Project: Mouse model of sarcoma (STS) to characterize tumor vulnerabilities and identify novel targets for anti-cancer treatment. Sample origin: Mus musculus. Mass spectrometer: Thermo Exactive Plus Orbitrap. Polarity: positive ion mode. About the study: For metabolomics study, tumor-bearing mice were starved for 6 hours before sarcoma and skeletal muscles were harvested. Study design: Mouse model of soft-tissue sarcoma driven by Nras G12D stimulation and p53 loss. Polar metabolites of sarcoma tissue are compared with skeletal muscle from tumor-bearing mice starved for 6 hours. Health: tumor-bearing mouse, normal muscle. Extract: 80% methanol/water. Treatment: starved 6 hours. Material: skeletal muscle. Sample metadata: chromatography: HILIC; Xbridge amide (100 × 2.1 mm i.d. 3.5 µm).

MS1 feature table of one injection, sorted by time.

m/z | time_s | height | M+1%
460.281 | 174 | 9.3e4 | -
536.372 | 174 | 4.0e4 | -
392.288 | 174 | 4.0e4 | -
306.280 | 174 | 2.3e4 | -
468.369 | 175 | 2.8e5 | 29
288.290 | 175 | 1.9e5 | 19
125.000 | 175 | 1.2e5 | -
116.071 | 175 | 8.3e4 | -
494.361 | 175 | 5.6e4 | -
810.506 | 175 | 5.0e4 | 51
292.264 | 175 | 4.9e4 | -
339.290 | 175 | 4.8e4 | -
472.400 | 175 | 4.0e4 | -
306.243 | 175 | 3.6e4 | -
578.418 | 175 | 3.2e4 | -
384.384 | 175 | 3.1e4 | -
664.456 | 175 | 2.4e4 | -
130.588 | 175 | 2.3e4 | -
478.294 | 177 | 3.9e5 | 22
538.387 | 177 | 2.6e5 | 32
131.092 | 177 | 9.2e4 | -
562.327 | 177 | 8.6e4 | 31
530.324 | 177 | 4.6e4 | -
142.098 | 177 | 4.0e4 | -
131.342 | 177 | 3.1e4 | -
337.274 | 177 | 2.8e4 | -
436.283 | 177 | 2.7e4 | -
680.479 | 177 | 2.7e4 | -
379.249 | 177 | 2.3e4 | -
359.259 | 177 | 2.1e4 | -
127.050 | 178 | 3.0e5 | -
552.403 | 178 | 1.3e5 | 43
542.323 | 178 | 1.2e5 | -
852.554 | 178 | 9.1e4 | 58
219.117 | 178 | 5.4e4 | -
702.214 | 178 | 5.0e4 | 62
466.354 | 178 | 3.9e4 | -
264.233 | 178 | 3.5e4 | -
401.262 | 178 | 3.4e4 | -
239.212 | 178 | 3.2e4 | -
802.539 | 179 | 1.4e5 | 55
478.329 | 179 | 1.0e5 | 45
508.341 | 179 | 1.0e5 | 30
72.080 | 179 | 3.8e4 | -
821.551 | 179 | 2.4e4 | -
774.563 | 179 | 2.2e4 | -
163.076 | 179 | 2.2e4 | -
86.096 | 180 | 2.4e5 | -
124.084 | 180 | 1.4e5 | -
330.264 | 180 | 6.8e4 | -
281.096 | 180 | 5.1e4 | -
130.086 | 180 | 5.0e4 | -
170.013 | 180 | 4.0e4 | -
124.335 | 180 | 4.0e4 | -
430.354 | 180 | 3.5e4 | -
71.071 | 180 | 2.7e4 | -
584.329 | 180 | 2.6e4 | -
382.260 | 180 | 2.3e4 | -
534.296 | 181 | 2.1e5 | 28
508.377 | 181 | 2.1e5 | 29
340.249 | 181 | 1.5e5 | 17
505.306 | 181 | 7.7e4 | 36
388.249 | 181 | 5.4e4 | -
372.320 | 181 | 4.8e4 | -
83.060 | 181 | 4.0e4 | -
368.380 | 181 | 3.5e4 | -
883.560 | 181 | 2.8e4 | -
164.074 | 181 | 2.5e4 | -
137.107 | 181 | 2.5e4 | -
423.275 | 181 | 2.4e4 | -
208.170 | 181 | 2.3e4 | -
258.110 | 181 | 2.2e4 | -
136.025 | 181 | 2.2e4 | -
480.382 | 181 | 2.0e4 | -
418.238 | 182 | 9.0e4 | 27
154.035 | 182 | 3.7e4 | -
341.306 | 182 | 2.7e4 | -
445.289 | 182 | 2.0e4 | -
504.307 | 184 | 5.7e4 | -
211.039 | 184 | 3.3e4 | -
428.338 | 184 | 3.2e4 | -
786.508 | 185 | 1.3e5 | 52
510.393 | 185 | 1.2e5 | 30
195.062 | 185 | 7.6e4 | -
362.987 | 185 | 7.3e4 | -
316.321 | 185 | 5.5e4 | -
282.110 | 185 | 4.9e4 | -
276.200 | 185 | 4.0e4 | -
172.046 | 185 | 3.9e4 | -
97.056 | 185 | 3.8e4 | -
234.134 | 185 | 3.7e4 | -
737.433 | 185 | 2.0e4 | -
151.062 | 186 | 1.9e5 | -
175.048 | 186 | 1.7e5 | -
438.322 | 186 | 1.5e5 | 33
878.570 | 186 | 1.3e5 | 55
271.075 | 186 | 1.2e5 | 14
245.186 | 186 | 1.0e5 | 16
483.648 | 186 | 8.6e4 | -
363.238 | 186 | 7.5e4 | -
182.049 | 186 | 7.2e4 | -
150.055 | 186 | 6.1e4 | -
204.123 | 186 | 6.0e4 | -
724.968 | 186 | 5.8e4 | 100
188.023 | 186 | 5.2e4 | -
836.521 | 186 | 5.0e4 | 67
165.051 | 186 | 4.7e4 | -
213.091 | 186 | 4.7e4 | -
108.045 | 186 | 3.8e4 | -
334.177 | 186 | 3.7e4 | -
142.017 | 186 | 2.7e4 | -
313.274 | 186 | 2.7e4 | -
177.066 | 186 | 2.6e4 | -
752.523 | 186 | 2.5e4 | -
169.028 | 186 | 2.5e4 | -
128.071 | 186 | 2.3e4 | -
331.002 | 186 | 2.2e4 | -
411.431 | 186 | 2.0e4 | -
468.309 | 187 | 1.9e5 | 26
135.003 | 187 | 1.7e5 | -
580.434 | 187 | 8.4e4 | 36
183.113 | 187 | 7.5e4 | -
476.276 | 187 | 6.5e4 | -
152.048 | 187 | 6.3e4 | -
120.066 | 187 | 4.8e4 | -
111.067 | 187 | 3.3e4 | -
102.055 | 187 | 2.9e4 | -
382.246 | 187 | 2.9e4 | -
168.066 | 187 | 2.7e4 | -
143.082 | 187 | 2.5e4 | -
172.097 | 187 | 2.2e4 | -
150.977 | 188 | 7.3e4 | -
160.097 | 188 | 4.0e4 | -
606.450 | 188 | 2.3e4 | -
290.592 | 188 | 2.2e4 | -
642.437 | 190 | 1.0e5 | 45
483.982 | 190 | 7.8e4 | -
274.184 | 190 | 7.6e4 | -
328.249 | 190 | 7.1e4 | 23
468.345 | 190 | 5.9e4 | -
452.278 | 190 | 5.5e4 | -
386.212 | 190 | 4.5e4 | -
166.951 | 190 | 3.8e4 | -
247.043 | 190 | 2.9e4 | -
363.489 | 190 | 2.7e4 | -
358.259 | 190 | 2.6e4 | -
142.087 | 190 | 2.2e4 | -
538.424 | 190 | 2.0e4 | -
125.071 | 191 | 9.8e4 | -
134.081 | 191 | 8.1e4 | -
109.032 | 191 | 3.5e4 | -
229.155 | 191 | 3.2e4 | -
725.971 | 191 | 2.6e4 | -
265.155 | 191 | 2.5e4 | -
127.087 | 191 | 2.2e4 | -
412.306 | 192 | 2.2e5 | 24
207.029 | 192 | 2.1e4 | -
174.149 | 192 | 2.1e4 | -
214.039 | 193 | 5.7e4 | -
440.315 | 193 | 4.6e4 | -
258.074 | 195 | 1.2e5 | 12
461.211 | 195 | 9.7e4 | 19
249.051 | 195 | 6.3e4 | -
220.130 | 195 | 4.1e4 | -
295.166 | 195 | 3.1e4 | -
484.316 | 195 | 3.1e4 | -
180.102 | 195 | 2.7e4 | -
258.280 | 195 | 2.6e4 | -
233.073 | 196 | 1.1e5 | 10
402.337 | 196 | 3.1e4 | -
113.035 | 197 | 6.7e4 | -
540.367 | 197 | 5.2e4 | 30
670.469 | 197 | 4.0e4 | 44
340.358 | 197 | 3.0e4 | -
215.043 | 197 | 2.8e4 | -
816.554 | 197 | 2.7e4 | 43
625.411 | 197 | 2.1e4 | 43
161.052 | 197 | 2.1e4 | -
168.113 | 199 | 1.0e5 | -
812.523 | 199 | 7.9e4 | 55
273.049 | 199 | 3.5e4 | -
203.063 | 200 | 3.7e4 | -
404.223 | 200 | 3.5e4 | -
261.068 | 200 | 2.3e4 | -
119.035 | 201 | 6.0e4 | -
111.046 | 201 | 5.2e4 | -
302.233 | 201 | 4.5e4 | -
147.077 | 203 | 3.5e4 | -
98.024 | 203 | 3.3e4 | -
312.218 | 204 | 1.0e5 | 16
89.394 | 204 | 9.0e4 | -
92.285 | 204 | 3.5e4 | -
89.506 | 204 | 3.1e4 | -
161.041 | 204 | 2.5e4 | -
717.555 | 204 | 2.4e4 | 48
384.275 | 205 | 4.8e5 | 20
132.102 | 205 | 6.0e4 | -
159.008 | 205 | 1.9e4 | -
220.114 | 206 | 8.3e4 | -
512.335 | 208 | 4.5e4 | -
